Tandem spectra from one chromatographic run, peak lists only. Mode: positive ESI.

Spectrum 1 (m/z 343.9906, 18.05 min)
93.056 = 1.2; 95.078 = 1.6; 107.073 = 1.6; 110.099 = 1.0; 270.086 = 1.0; 273.222 = 1.6; 278.263 = 1.4; 281.919 = 1.2; 282.277 = 96.3; 283.085 = 1.7; 283.284 = 35.5; 284.271 = 3.4; 287.195 = 1.2; 291.186 = 6.1; 292.199 = 1.5; 296.171 = 1.2; 299.074 = 1.0; 300.077 = 1.4; 306.265 = 1.9; 308.287 = 3.0; 312.135 = 1.8; 315.992 = 2.2; 316.066 = 2.5; 324.154 = 1.6; 326.297 = 3.0; 327.141 = 2.0; 328.052 = 1.0; 328.145 = 1.4; 342.146 = 2.4; 342.298 = 100.0

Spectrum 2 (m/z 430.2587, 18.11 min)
109.119 = 10.8; 138.043 = 12.6; 150.054 = 9.7; 223.931 = 9.9; 281.114 = 10.8; 286.006 = 11.2; 288.212 = 10.4; 296.286 = 39.9; 303.039 = 9.7; 309.072 = 9.9; 310.127 = 13.9; 311.227 = 13.0; 322.117 = 10.4; 325.097 = 11.5; 336.249 = 10.1; 339.278 = 9.9; 343.097 = 10.4; 344.849 = 10.4; 346.211 = 9.9; 353.241 = 11.7; 357.258 = 11.2; 367.178 = 10.4; 376.126 = 12.8; 386.122 = 33.2; 388.091 = 12.3; 393.263 = 27.3; 394.240 = 49.6; 395.249 = 18.1; 399.128 = 58.1; 410.115 = 12.1; 410.280 = 18.5; 411.225 = 15.4; 412.251 = 100.0; 413.289 = 37.0; 414.288 = 10.4; 428.275 = 30.2

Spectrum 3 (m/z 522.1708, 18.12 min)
119.080 = 15.8; 120.058 = 25.3; 267.167 = 22.2; 277.156 = 13.0; 279.102 = 14.8; 282.123 = 14.1; 285.192 = 37.4; 286.180 = 13.7; 297.195 = 19.9; 301.098 = 21.9; 311.151 = 15.8; 313.073 = 17.8; 313.193 = 18.3; 323.106 = 13.9; 325.090 = 65.7; 327.117 = 41.5; 328.094 = 13.9; 334.136 = 13.5; 343.097 = 46.4; 344.159 = 12.8; 353.108 = 13.0; 357.283 = 29.7; 363.120 = 15.8; 370.115 = 13.0; 382.215 = 15.3; 383.251 = 100.0; 384.267 = 16.0; 385.122 = 55.2; 436.662 = 12.8; 454.343 = 16.2; 503.245 = 14.9; 504.239 = 13.0; 504.437 = 14.8; 507.280 = 16.6; 520.286 = 24.9; 522.165 = 91.1

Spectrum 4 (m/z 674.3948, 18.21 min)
95.074 = 1.1; 107.080 = 1.9; 109.101 = 1.8; 120.042 = 1.5; 133.096 = 1.1; 321.259 = 7.1; 322.268 = 1.6; 337.250 = 1.3; 339.268 = 12.0; 340.271 = 4.5; 355.267 = 1.2; 357.274 = 13.7; 358.290 = 3.2; 483.310 = 2.7; 501.320 = 100.0; 502.324 = 32.6; 503.327 = 5.6; 519.331 = 17.5; 520.326 = 7.0; 521.336 = 1.7; 537.342 = 3.6; 538.349 = 2.5; 674.397 = 1.3

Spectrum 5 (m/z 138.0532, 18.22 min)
92.045 = 28.6; 93.043 = 35.7; 108.128 = 2.2; 120.038 = 100.0

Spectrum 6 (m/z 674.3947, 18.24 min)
95.078 = 1.1; 105.065 = 1.9; 107.084 = 1.7; 109.098 = 2.2; 120.043 = 1.9; 283.215 = 1.1; 297.246 = 1.4; 321.259 = 5.6; 337.251 = 1.9; 339.266 = 12.0; 340.272 = 3.2; 355.266 = 1.8; 357.279 = 11.6; 358.278 = 3.3; 375.285 = 1.1; 483.310 = 1.5; 501.319 = 100.0; 502.321 = 33.3; 503.334 = 5.6; 519.330 = 16.7; 520.336 = 7.9; 521.330 = 1.6; 537.346 = 5.2; 538.339 = 3.0

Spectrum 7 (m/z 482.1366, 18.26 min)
107.083 = 11.4; 259.079 = 10.4; 271.089 = 22.4; 272.078 = 15.7; 282.229 = 11.0; 287.081 = 33.7; 288.100 = 12.5; 299.083 = 49.3; 300.076 = 32.7; 308.217 = 21.2; 315.073 = 23.1; 316.075 = 10.6; 317.089 = 100.0; 318.089 = 11.6; 326.224 = 19.0; 327.077 = 42.8; 328.075 = 10.6; 344.240 = 10.7; 345.090 = 25.0; 346.087 = 14.4; 347.107 = 14.9; 401.108 = 11.7; 401.232 = 18.4; 409.302 = 18.7; 427.314 = 14.1; 428.096 = 10.4; 428.311 = 94.0; 429.314 = 21.3; 430.301 = 9.6; 446.111 = 93.4; 446.308 = 13.6; 447.118 = 32.3; 448.110 = 14.6; 462.104 = 38.2; 480.134 = 22.0; 480.268 = 13.6

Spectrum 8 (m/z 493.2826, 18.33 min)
100.072 = 35.9; 105.064 = 29.6; 106.056 = 19.5; 120.080 = 100.0; 141.074 = 18.3; 247.142 = 25.4; 267.150 = 22.8; 269.130 = 18.9; 295.144 = 29.1; 297.120 = 19.2; 309.066 = 24.0; 312.115 = 15.9; 321.208 = 18.6; 327.083 = 20.7; 329.102 = 41.3; 330.142 = 17.7; 333.087 = 18.0; 345.969 = 23.4; 346.219 = 85.6; 358.084 = 22.8; 361.005 = 18.6; 361.103 = 15.9; 368.105 = 18.6; 368.257 = 18.9; 373.281 = 17.1; 381.271 = 16.8; 394.205 = 16.8; 421.327 = 20.7; 440.310 = 16.2; 448.247 = 41.3; 473.105 = 22.5; 473.304 = 17.1; 476.182 = 18.6; 476.362 = 32.3; 491.189 = 22.5; 491.320 = 29.9

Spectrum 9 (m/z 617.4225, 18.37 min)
262.118 = 3.0; 272.307 = 2.6; 275.081 = 2.8; 281.196 = 1.8; 301.111 = 1.7; 303.105 = 2.3; 305.028 = 2.2; 307.114 = 7.3; 309.176 = 2.1; 312.134 = 2.4; 322.118 = 1.9; 335.112 = 2.5; 337.098 = 1.8; 337.251 = 2.1; 343.240 = 1.9; 357.272 = 2.7; 363.128 = 2.4; 426.123 = 1.9; 453.278 = 3.1; 454.249 = 3.1; 464.232 = 1.8; 479.117 = 2.0; 480.142 = 2.4; 482.349 = 1.8; 483.202 = 2.5; 510.321 = 1.9; 513.333 = 2.1; 521.308 = 3.1; 563.384 = 100.0; 564.386 = 43.4; 565.385 = 6.9; 581.393 = 10.5; 582.393 = 8.4; 599.411 = 6.1; 615.218 = 2.5; 615.448 = 1.7

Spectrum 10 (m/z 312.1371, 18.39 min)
100.106 = 1.9; 105.033 = 1.2; 109.034 = 1.4; 111.051 = 1.2; 115.048 = 1.4; 138.042 = 1.0; 140.047 = 4.0; 141.049 = 1.3; 167.061 = 1.8; 265.776 = 1.2; 266.128 = 84.3; 267.131 = 19.5; 275.073 = 1.2; 278.137 = 2.2; 280.040 = 2.1; 281.045 = 1.3; 293.099 = 3.1; 295.059 = 100.0; 296.065 = 12.6; 296.296 = 1.7; 298.051 = 2.8

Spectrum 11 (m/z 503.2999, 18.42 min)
105.061 = 9.7; 273.062 = 12.3; 301.203 = 10.2; 313.199 = 11.1; 337.123 = 11.1; 341.049 = 11.2; 349.178 = 10.5; 351.239 = 19.8; 353.250 = 17.5; 364.160 = 11.9; 365.146 = 11.2; 365.226 = 11.5; 369.027 = 21.7; 399.222 = 11.2; 413.102 = 50.0; 414.109 = 10.7; 421.273 = 21.7; 431.265 = 43.9; 439.109 = 19.8; 440.118 = 9.3; 449.265 = 36.9; 450.295 = 10.2; 467.112 = 25.7; 467.273 = 100.0; 468.120 = 12.1; 468.276 = 21.8; 469.167 = 17.7; 469.275 = 12.0; 485.120 = 79.7; 485.275 = 26.5; 486.105 = 10.9; 486.289 = 12.9; 487.141 = 12.8; 501.028 = 34.8; 501.325 = 11.6; 503.297 = 32.8

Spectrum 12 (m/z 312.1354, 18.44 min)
105.034 = 2.9; 114.039 = 1.6; 115.056 = 1.8; 140.051 = 8.3; 141.056 = 1.1; 167.056 = 3.3; 185.070 = 1.0; 266.128 = 100.0; 267.130 = 19.0; 268.132 = 2.7; 280.041 = 2.3; 295.059 = 51.0; 296.059 = 10.6; 298.047 = 1.8; 310.073 = 1.2; 312.135 = 39.4

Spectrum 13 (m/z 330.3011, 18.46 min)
93.056 = 3.2; 95.077 = 6.6; 98.907 = 1.5; 98.979 = 100.0; 100.982 = 2.7; 107.079 = 1.4; 118.065 = 1.5; 121.099 = 1.3; 209.105 = 1.4; 252.098 = 1.6; 254.981 = 2.2; 256.264 = 15.1; 257.280 = 3.6; 266.082 = 1.3; 268.154 = 2.0; 268.246 = 1.6; 269.853 = 2.0; 270.005 = 30.2; 271.018 = 4.4; 271.169 = 1.3; 272.010 = 4.6; 277.127 = 1.4; 283.236 = 1.5; 284.154 = 1.9; 288.155 = 2.1; 294.117 = 1.3; 295.049 = 2.4; 296.160 = 2.5; 297.996 = 2.6; 298.178 = 1.8; 300.146 = 1.3; 312.170 = 2.1; 313.096 = 2.3; 315.168 = 1.8; 328.081 = 1.6; 330.300 = 33.6

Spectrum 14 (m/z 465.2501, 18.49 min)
91.041 = 5.9; 95.076 = 5.8; 98.979 = 43.1; 103.044 = 10.7; 120.078 = 100.0; 121.088 = 10.6; 267.148 = 13.2; 273.152 = 13.2; 280.144 = 9.6; 295.141 = 62.2; 296.147 = 9.4; 307.238 = 5.9; 318.181 = 52.8; 319.201 = 7.1; 321.154 = 11.9; 327.018 = 6.2; 331.198 = 6.4; 335.107 = 7.3; 335.232 = 6.2; 345.990 = 5.9; 351.106 = 7.5; 368.196 = 7.9; 373.301 = 6.5; 394.232 = 8.9; 419.155 = 11.9; 420.224 = 6.2; 429.328 = 9.1; 430.285 = 10.0; 431.273 = 5.8; 432.212 = 6.5; 437.256 = 5.8; 438.255 = 5.9; 445.318 = 8.4; 447.164 = 7.5; 449.240 = 7.7; 463.307 = 19.8

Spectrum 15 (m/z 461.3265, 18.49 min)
98.977 = 91.5; 105.073 = 66.3; 106.056 = 25.6; 109.059 = 28.6; 120.042 = 31.2; 130.083 = 23.6; 261.062 = 23.1; 262.140 = 25.1; 270.096 = 24.1; 273.161 = 36.7; 277.276 = 22.6; 278.073 = 33.7; 290.136 = 31.2; 298.143 = 26.1; 307.225 = 25.1; 318.119 = 23.6; 322.212 = 25.6; 326.131 = 43.2; 327.015 = 45.7; 337.271 = 24.1; 339.253 = 27.6; 355.079 = 24.1; 360.129 = 31.2; 395.258 = 24.6; 399.085 = 29.1; 399.301 = 60.8; 410.284 = 41.2; 415.083 = 28.6; 417.320 = 30.1; 423.291 = 27.6; 442.261 = 30.7; 443.119 = 31.7; 443.310 = 100.0; 444.313 = 35.7; 445.271 = 31.7; 459.258 = 66.3

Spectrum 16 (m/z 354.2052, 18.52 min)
91.049 = 31.1; 94.054 = 27.3; 99.070 = 25.5; 107.090 = 27.3; 115.049 = 26.7; 120.042 = 28.0; 135.044 = 44.1; 149.135 = 27.3; 259.183 = 24.2; 264.100 = 28.6; 273.232 = 27.3; 274.105 = 24.8; 275.214 = 25.5; 284.208 = 31.1; 291.200 = 30.4; 292.147 = 28.0; 295.964 = 29.8; 301.283 = 25.5; 302.164 = 43.5; 303.200 = 27.3; 307.097 = 34.8; 308.153 = 32.3; 311.167 = 44.1; 312.158 = 36.6; 319.230 = 28.0; 320.203 = 26.7; 321.304 = 28.6; 334.213 = 28.0; 335.220 = 26.1; 336.092 = 26.1; 337.286 = 42.8; 338.125 = 24.8; 338.200 = 37.3; 352.127 = 67.1; 352.255 = 32.3; 354.209 = 100.0

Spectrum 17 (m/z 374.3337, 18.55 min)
91.049 = 12.4; 93.066 = 5.9; 94.050 = 5.2; 104.041 = 5.2; 105.061 = 9.3; 106.065 = 7.0; 107.077 = 15.0; 117.060 = 3.9; 118.065 = 4.1; 121.104 = 5.2; 150.056 = 26.1; 151.064 = 4.0; 255.101 = 4.5; 255.229 = 40.1; 256.242 = 11.3; 272.137 = 5.0; 280.154 = 4.7; 298.173 = 7.3; 305.163 = 4.2; 308.177 = 3.9; 310.217 = 17.9; 326.225 = 6.3; 336.040 = 4.0; 336.195 = 80.5; 337.199 = 28.2; 338.210 = 12.7; 339.229 = 10.8; 344.110 = 12.9; 345.111 = 6.1; 354.207 = 100.0; 355.224 = 42.6; 356.235 = 13.6; 357.268 = 18.4; 358.127 = 4.1; 358.279 = 11.2; 372.117 = 19.2

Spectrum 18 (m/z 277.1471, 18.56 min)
83.878 = 39.7; 91.049 = 37.0; 92.044 = 54.8; 101.055 = 56.2; 103.051 = 56.2; 105.028 = 56.2; 109.042 = 37.0; 113.024 = 60.3; 121.018 = 100.0; 130.087 = 54.8; 131.050 = 34.2; 132.052 = 54.8; 149.015 = 72.6; 158.042 = 17.8; 185.079 = 43.8; 258.052 = 32.9; 259.190 = 35.6; 260.165 = 58.9; 260.729 = 20.5; 261.167 = 43.8; 262.160 = 35.6; 275.086 = 34.2

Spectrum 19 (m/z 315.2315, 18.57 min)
95.073 = 10.7; 98.005 = 3.5; 104.050 = 4.7; 105.068 = 9.1; 107.086 = 4.1; 109.091 = 5.3; 112.069 = 3.5; 113.027 = 3.5; 114.088 = 4.3; 132.073 = 3.4; 137.126 = 4.1; 149.065 = 3.5; 247.104 = 3.3; 252.006 = 3.4; 256.269 = 4.1; 266.142 = 3.3; 267.147 = 4.3; 268.262 = 10.2; 269.185 = 100.0; 270.085 = 3.9; 270.199 = 22.8; 271.082 = 8.4; 272.173 = 3.7; 278.166 = 4.1; 280.130 = 3.5; 281.213 = 6.0; 282.142 = 5.8; 285.209 = 3.7; 288.116 = 4.3; 289.112 = 10.1; 296.101 = 4.3; 296.290 = 5.7; 298.170 = 3.8; 299.149 = 9.1; 313.108 = 8.2; 315.235 = 3.7

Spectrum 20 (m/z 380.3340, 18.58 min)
98.091 = 19.4; 99.094 = 1.3; 105.067 = 0.6; 109.099 = 1.0; 126.124 = 1.0; 133.100 = 0.6; 364.300 = 1.5; 365.308 = 0.7; 378.312 = 1.0; 380.331 = 100.0

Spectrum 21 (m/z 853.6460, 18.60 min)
95.082 = 6.6; 107.079 = 5.2; 109.096 = 12.9; 197.080 = 4.5; 277.150 = 4.2; 329.183 = 4.4; 355.216 = 6.5; 372.202 = 5.6; 400.253 = 4.4; 409.374 = 5.5; 441.303 = 4.0; 465.258 = 6.1; 483.141 = 4.0; 485.222 = 4.1; 487.217 = 3.9; 522.357 = 4.6; 532.476 = 4.2; 535.367 = 4.6; 537.381 = 3.8; 544.486 = 8.8; 604.446 = 5.7; 727.574 = 14.3; 728.574 = 100.0; 729.570 = 40.1; 746.587 = 27.6; 747.586 = 13.2; 764.588 = 31.7; 765.585 = 12.8; 766.559 = 4.4; 782.594 = 6.1; 783.585 = 4.0; 800.611 = 7.5; 801.588 = 3.9; 818.593 = 6.4; 819.651 = 4.4; 836.622 = 3.9

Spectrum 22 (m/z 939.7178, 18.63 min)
105.070 = 23.0; 124.114 = 48.1; 273.254 = 28.6; 287.090 = 19.2; 331.197 = 18.1; 333.222 = 23.3; 355.196 = 16.7; 365.000 = 17.4; 371.231 = 23.7; 372.216 = 36.6; 389.172 = 19.5; 431.193 = 27.9; 435.285 = 24.4; 451.104 = 18.5; 501.152 = 21.3; 522.289 = 19.9; 550.327 = 25.1; 551.271 = 17.8; 562.293 = 23.7; 572.196 = 19.5; 573.339 = 20.9; 740.553 = 22.3; 796.627 = 33.8; 797.627 = 100.0; 814.659 = 32.4; 814.873 = 23.0; 815.622 = 57.5; 832.647 = 34.2; 833.647 = 35.9; 850.678 = 23.0; 850.791 = 20.6; 851.656 = 34.2; 870.685 = 23.3; 887.686 = 18.8; 904.685 = 21.9; 905.700 = 34.8

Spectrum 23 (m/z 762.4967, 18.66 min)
121.100 = 1.7; 150.055 = 5.5; 310.218 = 1.3; 326.210 = 1.0; 336.195 = 13.1; 337.198 = 3.0; 354.206 = 100.0; 355.208 = 26.1; 356.213 = 2.8; 372.216 = 19.6; 373.219 = 5.2; 374.237 = 1.2

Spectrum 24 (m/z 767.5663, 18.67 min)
109.096 = 8.6; 300.172 = 5.6; 309.251 = 21.3; 336.186 = 5.4; 337.206 = 8.3; 338.225 = 7.6; 339.197 = 7.1; 343.263 = 8.1; 347.226 = 7.0; 354.206 = 52.2; 355.222 = 66.5; 356.224 = 27.4; 357.215 = 13.5; 359.181 = 5.7; 361.184 = 6.1; 372.206 = 6.2; 373.261 = 37.1; 374.199 = 12.1; 374.286 = 25.2; 375.217 = 16.2; 376.202 = 20.0; 377.162 = 11.3; 378.110 = 11.9; 379.138 = 21.2; 380.152 = 9.7; 380.325 = 8.5; 381.098 = 7.7; 391.284 = 100.0; 392.287 = 20.5; 394.192 = 18.4; 399.154 = 7.0; 413.262 = 8.9; 429.250 = 9.7; 659.508 = 24.1; 660.503 = 18.7; 677.518 = 6.6

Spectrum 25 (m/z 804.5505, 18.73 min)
371.296 = 1.2; 386.228 = 2.1; 388.341 = 1.6; 399.141 = 1.3; 413.121 = 1.6; 413.265 = 81.7; 413.747 = 1.1; 414.081 = 1.1; 414.271 = 100.0; 415.121 = 2.3; 415.269 = 26.0; 416.236 = 2.6; 417.189 = 1.4; 418.254 = 1.3; 454.293 = 6.3; 455.298 = 9.5; 456.309 = 1.8; 804.545 = 12.1

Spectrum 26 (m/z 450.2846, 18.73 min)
92.043 = 3.1; 95.079 = 3.9; 105.064 = 12.1; 107.082 = 2.8; 120.041 = 100.0; 121.047 = 8.6; 125.091 = 5.4; 138.063 = 7.9; 276.172 = 3.2; 277.216 = 21.6; 286.139 = 6.2; 296.146 = 3.8; 304.170 = 3.4; 309.274 = 2.9; 314.180 = 8.4; 322.181 = 3.9; 322.271 = 2.8; 332.187 = 8.6; 334.175 = 4.2; 335.180 = 2.9; 337.231 = 3.1; 339.262 = 4.7; 357.290 = 4.1; 388.263 = 4.2; 389.259 = 2.9; 396.248 = 3.8; 397.290 = 3.8; 402.032 = 4.1; 412.250 = 5.3; 414.276 = 7.4; 415.186 = 3.2; 415.367 = 2.9; 416.292 = 3.9; 430.242 = 9.1; 432.282 = 3.5; 448.262 = 16.5

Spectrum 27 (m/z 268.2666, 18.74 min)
92.077 = 90.9; 94.057 = 63.6; 95.069 = 72.7; 105.880 = 14.5; 122.058 = 54.5; 131.113 = 100.0; 145.068 = 74.5; 145.120 = 81.8; 150.978 = 58.2; 172.818 = 25.5; 179.004 = 30.9; 180.113 = 52.7; 212.108 = 14.5; 251.085 = 81.8

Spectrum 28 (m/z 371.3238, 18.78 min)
95.078 = 1.1; 105.064 = 1.4; 107.086 = 1.1; 150.052 = 1.8; 268.262 = 100.0; 269.263 = 19.7; 270.274 = 1.2; 309.251 = 2.2; 310.223 = 1.0; 311.205 = 3.6; 319.240 = 1.0; 336.191 = 2.9; 338.213 = 1.1; 353.246 = 11.1; 354.212 = 8.1; 355.259 = 7.3; 356.223 = 2.0

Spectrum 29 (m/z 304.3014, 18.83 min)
91.048 = 10.9; 92.052 = 1.8; 120.041 = 0.5; 287.209 = 6.0; 288.157 = 0.8; 288.207 = 0.7; 302.721 = 0.6; 304.299 = 100.0

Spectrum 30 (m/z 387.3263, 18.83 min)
93.064 = 4.5; 95.080 = 11.6; 96.070 = 3.3; 103.046 = 3.0; 105.063 = 4.0; 107.089 = 15.4; 109.095 = 11.5; 118.085 = 3.7; 119.087 = 3.9; 122.089 = 5.8; 123.107 = 3.6; 133.090 = 4.5; 265.108 = 3.2; 271.096 = 3.4; 271.238 = 5.2; 279.087 = 5.4; 280.096 = 3.1; 287.272 = 4.6; 317.240 = 5.1; 327.313 = 8.5; 333.243 = 3.5; 334.299 = 4.8; 335.244 = 4.7; 338.264 = 3.9; 345.243 = 3.9; 350.088 = 3.7; 351.213 = 6.4; 352.254 = 10.2; 353.248 = 6.0; 367.258 = 3.7; 368.207 = 4.9; 369.244 = 8.2; 370.326 = 100.0; 371.314 = 16.6; 372.325 = 4.3; 385.279 = 14.5

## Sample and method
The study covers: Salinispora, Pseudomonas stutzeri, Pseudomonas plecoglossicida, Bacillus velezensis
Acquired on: micrOTOF-Q II
Preparation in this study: Cultivation in A1 liquid medium, ethyl acetate extraction, LC-MS on micrOTOF-Q II.
Study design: Marine bacterial isolates were grown in A1 liquid medium and extracted with ethyl acetate for molecular networking. The runs cover different isolates plus a medium control.
Material: culture extract
Extract: ethyl acetate
Medium: A1 liquid medium
Data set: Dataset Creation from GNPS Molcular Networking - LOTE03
